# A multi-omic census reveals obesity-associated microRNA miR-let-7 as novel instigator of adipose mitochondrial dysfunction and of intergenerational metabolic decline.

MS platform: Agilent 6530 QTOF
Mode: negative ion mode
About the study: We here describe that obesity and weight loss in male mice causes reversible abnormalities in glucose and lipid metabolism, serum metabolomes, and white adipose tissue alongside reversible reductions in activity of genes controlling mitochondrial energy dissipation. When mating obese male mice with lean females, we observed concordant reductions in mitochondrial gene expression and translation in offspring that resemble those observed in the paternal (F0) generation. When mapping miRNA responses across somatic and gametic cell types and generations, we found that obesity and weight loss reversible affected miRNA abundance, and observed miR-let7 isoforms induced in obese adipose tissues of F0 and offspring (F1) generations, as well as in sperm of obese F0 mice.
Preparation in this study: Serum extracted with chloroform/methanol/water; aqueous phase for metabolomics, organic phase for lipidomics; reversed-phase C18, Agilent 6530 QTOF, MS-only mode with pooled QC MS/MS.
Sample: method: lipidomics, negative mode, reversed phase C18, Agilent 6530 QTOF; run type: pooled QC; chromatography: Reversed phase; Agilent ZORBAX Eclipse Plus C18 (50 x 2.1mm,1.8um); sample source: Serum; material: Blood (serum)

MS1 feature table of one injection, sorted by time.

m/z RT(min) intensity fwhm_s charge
219.005 2.20 8.7e2 3 -
545.014 2.21 1.3e3 49 -
225.005 2.21 1.2e3 7 -
158.938 2.21 1.1e3 24 -
299.259 2.21 1.3e3 2 -
423.152 2.23 1.0e3 5 -
113.100 2.23 8.6e2 4 -
538.998 2.23 8.4e2 18 -
232.975 2.24 1.1e3 12 -
256.236 2.24 1.0e3 5 -
233.026 2.25 8.7e2 4 -
138.020 2.25 8.3e2 6 -
197.963 2.26 1.3e3 47 -
155.004 2.26 9.5e2 5 -
283.263 2.27 1.4e3 8 -
309.185 2.27 1.3e3 3 -
299.257 2.27 1.3e3 3 -
113.072 2.28 1.6e3 6 -
374.995 2.28 1.1e3 2 -
113.100 2.28 8.5e2 4 -
360.224 2.28 1.4e3 9 -
441.229 2.29 2.0e3 9 -
225.002 2.29 1.4e3 3 -
456.994 2.29 1.2e3 18 -
221.017 2.30 8.9e2 7 -
279.229 2.30 1.9e3 17 -
523.230 2.30 8.4e2 3 -
309.179 2.31 1.4e3 6 1
61.989 2.31 1.7e3 48 -
59.098 2.32 1.3e3 12 -
302.220 2.33 1.2e3 7 -
627.016 2.34 1.2e3 15 -
218.934 2.34 8.4e2 10 -
383.220 2.34 1.0e3 11 -
421.156 2.35 1.8e3 36 -
233.028 2.35 1.1e3 8 -
217.122 2.35 9.5e2 3 -
283.032 2.35 8.4e2 5 -
374.993 2.35 1.1e3 28 -
397.226 2.38 1.0e3 32 -
